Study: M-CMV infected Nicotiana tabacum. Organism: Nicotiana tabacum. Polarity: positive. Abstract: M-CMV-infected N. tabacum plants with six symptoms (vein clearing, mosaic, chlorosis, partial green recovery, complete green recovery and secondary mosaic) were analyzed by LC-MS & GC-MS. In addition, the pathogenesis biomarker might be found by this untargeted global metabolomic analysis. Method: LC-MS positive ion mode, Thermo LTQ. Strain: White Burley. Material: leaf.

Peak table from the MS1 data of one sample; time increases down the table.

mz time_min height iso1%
591.4 2.77 1.4e4 -
386.2 2.77 1.3e4 -
642.1 2.77 1.1e4 -
689.2 2.77 1.1e4 -
367.4 2.77 1.0e4 -
620.1 2.77 1.0e4 -
622.2 2.77 8.2e3 52
644.2 2.77 8.2e3 -
480.0 2.78 4.5e4 41
477.0 2.78 2.2e4 -
484.1 2.78 2.0e4 -
286.3 2.78 1.9e4 -
855.7 2.78 1.9e4 25
339.2 2.78 1.7e4 -
655.2 2.78 1.5e4 -
340.3 2.78 1.5e4 -
327.2 2.78 1.5e4 -
260.1 2.78 1.4e4 -
496.4 2.78 1.4e4 -
500.9 2.78 1.1e4 -
499.4 2.78 9.9e3 -
660.0 2.78 9.9e3 -
576.2 2.78 9.5e3 -
668.0 2.78 9.1e3 -
602.3 2.78 9.0e3 -
485.5 2.78 8.7e3 -
561.6 2.78 8.6e3 -
599.5 2.78 8.3e3 -
419.4 2.78 2.8e4 -
328.5 2.78 1.3e4 -
584.7 2.78 1.2e4 -
567.6 2.78 1.1e4 -
435.5 2.78 1.0e4 -
673.0 2.78 9.7e3 -
335.3 2.78 8.7e3 -
616.7 2.78 8.5e3 -
287.1 2.79 2.8e4 -
404.4 2.79 1.7e4 -
160.2 2.79 1.6e4 -
464.1 2.79 1.1e4 -
